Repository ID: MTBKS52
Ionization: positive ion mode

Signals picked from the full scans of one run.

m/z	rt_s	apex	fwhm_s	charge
157.057	106	7.8e0	5	-
130.049	106	2.5e1	5	-
139.977	107	1.2e1	4	-
153.954	107	7.1e0	4	-
198.994	107	3.0e0	5	-
179.072	107	5.1e0	5	-
349.050	108	7.1e0	3	-
186.963	108	2.9e1	3	-
185.949	108	1.2e1	6	-
190.071	109	2.4e1	3	-
202.951	110	2.0e1	6	-
113.963	110	2.0e1	11	-
111.025	112	2.8e1	3	-
143.035	112	6.6e0	3	-
147.054	113	2.4e1	5	-
188.993	113	1.1e1	3	-
141.012	113	1.5e1	6	-
102.089	113	7.1e0	5	-
171.995	114	1.0e1	6	-
550.909	114	8.1e0	3	-
225.037	115	2.2e1	3	-
139.021	116	1.6e1	4	-
169.011	116	3.6e1	3	-
112.967	116	5.1e0	5	-
304.921	116	3.0e0	5	-
130.973	118	4.4e1	4	-
154.980	119	1.3e1	7	-
194.120	121	1.1e1	3	-
112.026	122	7.1e0	3	-
141.006	123	5.1e0	4	-
143.955	123	1.2e1	6	-
132.958	123	6.1e0	4	-
130.966	124	5.3e1	6	-
229.186	124	1.2e1	3	-
113.961	125	2.3e1	3	-
101.045	125	8.8e0	6	-
111.031	126	4.2e1	5	-
139.018	126	1.5e1	5	-
274.909	126	3.0e0	3	-
128.962	126	1.4e1	4	-
102.017	126	9.1e0	4	-
141.963	128	8.1e1	9	-
171.044	129	1.4e1	4	-
102.024	130	6.1e0	7	-
161.075	131	6.1e0	7	-
114.970	132	1.2e1	4	-
131.967	132	5.1e0	5	-
113.967	133	3.4e1	11	-
132.106	133	1.0e1	4	-
101.021	134	3.0e0	7	-
186.962	135	3.8e1	4	-
160.083	136	3.6e1	3	-
129.038	136	1.2e1	4	-
100.521	136	3.0e0	5	-
101.021	138	3.0e0	7	-
112.026	138	1.1e1	9	-
128.952	140	2.1e1	6	-
102.011	140	8.7e0	3	-
169.975	141	8.1e0	6	-
139.030	141	1.5e1	4	-
128.956	142	2.2e1	4	-
140.999	142	5.1e0	4	-
208.946	142	8.1e0	4	-
169.971	143	1.0e1	4	-
141.962	144	6.1e1	6	1
186.959	144	5.2e1	5	-
129.039	144	8.1e0	4	-
113.970	145	3.0e1	4	-
159.971	145	1.5e1	4	-
171.983	145	9.6e0	2	-
154.970	149	1.4e1	5	-
128.957	149	2.7e1	8	-
130.970	150	6.7e1	26	-
141.958	150	5.7e1	6	-
129.044	150	1.0e1	2	-
143.957	150	9.6e0	5	-
111.025	151	5.4e1	9	-
186.961	152	4.1e1	6	-
210.936	152	6.1e0	4	-
149.962	153	5.1e0	5	-
338.100	153	2.9e1	5	-
339.099	153	1.3e1	3	-
145.940	153	1.2e1	3	-
131.053	154	1.2e1	5	-
102.017	155	1.2e1	4	-
199.987	156	7.1e0	3	-
115.970	157	3.0e0	4	-
114.967	158	1.4e1	6	-
111.975	158	9.1e0	4	-
405.135	159	2.5e1	4	-
130.013	159	1.2e1	4	-
145.946	159	6.9e0	3	-
113.963	160	2.4e1	4	-
182.970	160	1.8e1	7	-
143.954	160	9.1e0	5	-
171.988	160	1.4e1	5	-
140.984	160	6.1e0	4	-
130.970	161	7.6e1	16	-
112.020	163	1.4e1	5	-
156.987	164	6.5e0	4	-
115.960	164	7.1e0	2	-
102.020	165	1.2e1	3	-
142.957	165	7.0e0	4	-
101.047	165	1.1e1	5	-
157.045	165	7.1e0	5	-
158.006	166	3.3e1	3	-
147.036	166	6.1e0	4	-
143.064	166	4.1e0	4	-
180.068	167	6.1e0	3	-
113.962	168	2.8e1	6	-
141.963	169	6.4e1	6	-
172.002	169	1.5e1	4	-
112.985	169	6.1e0	4	-
111.021	170	3.5e1	5	-
141.955	172	3.9e1	4	-
143.046	173	8.1e0	6	-
112.013	174	1.9e1	3	-
102.093	175	7.1e0	4	-
100.017	175	4.1e0	5	-
149.967	175	8.6e0	9	-
128.953	176	2.6e1	5	-
186.963	176	5.5e1	5	-
111.026	176	5.0e1	4	-
139.019	178	1.5e1	6	-
140.962	178	5.1e0	6	-
158.018	179	2.2e1	4	-
307.115	179	6.1e0	5	-
202.948	179	1.7e1	5	-
139.972	179	9.1e0	5	-
129.034	180	9.2e0	5	-
111.531	180	8.1e0	5	-
114.973	181	1.1e1	3	-
113.967	182	3.5e1	19	-
141.961	183	5.3e1	5	-
112.024	183	1.6e1	5	-
186.960	183	4.6e1	6	-
130.967	186	6.5e1	6	-
111.023	186	6.0e1	15	-
141.966	187	6.1e1	7	-
107.081	190	6.1e0	3	-
101.047	190	1.0e1	4	-
159.962	191	1.4e1	4	-
130.005	191	8.3e0	4	-
221.050	191	5.1e0	5	-
117.933	191	5.0e0	3	-
130.972	192	6.9e1	15	-
139.027	192	2.0e1	7	-
129.045	193	1.4e1	7	-
184.982	193	1.5e1	5	-
249.070	194	2.0e1	3	-
389.997	194	5.9e0	3	-
171.996	195	1.4e1	4	-
113.970	196	2.4e1	4	-
130.969	196	6.1e1	11	-
117.939	196	4.6e0	5	-
114.967	197	1.1e1	5	-
111.528	197	7.1e0	5	-
101.053	197	1.1e1	4	-
727.215	197	1.0e1	4	-
156.977	198	1.5e1	4	-
158.008	198	2.7e1	3	-
186.962	199	5.8e1	9	-
130.974	200	6.5e1	4	-
170.065	200	9.2e0	3	-
100.014	200	5.1e0	4	-
112.961	201	5.1e0	2	-
141.963	202	5.5e1	4	-
186.958	203	4.8e1	8	-
100.512	203	9.1e0	3	-
128.947	204	2.5e1	5	-
355.003	205	3.7e1	4	-
139.026	208	2.2e1	5	-
129.042	208	1.1e1	4	-
130.965	208	5.4e1	5	-
111.021	209	5.6e1	14	-
202.951	209	1.4e1	4	-
159.963	210	2.1e1	6	-
130.002	210	6.1e0	4	-
110.019	211	2.5e1	6	-
221.048	211	5.1e0	8	-
114.974	212	9.1e0	6	-
113.967	213	2.8e1	15	-
130.020	213	9.4e0	4	-
143.972	213	9.1e0	4	-
111.023	213	7.0e1	24	-
349.077	215	6.1e0	4	-
583.762	216	2.3e1	3	-
584.139	217	6.3e1	4	-
145.943	217	9.7e0	3	-
629.156	218	7.1e0	3	-
129.044	218	8.1e0	5	-
130.005	218	7.1e0	4	-
130.971	219	7.2e1	4	-
143.958	220	1.2e1	6	-
102.028	220	1.1e1	5	-
119.051	220	6.8e0	5	-
186.962	221	4.6e1	5	-
156.959	222	1.5e1	4	-
128.958	222	3.0e1	12	-
112.013	224	3.1e1	4	-
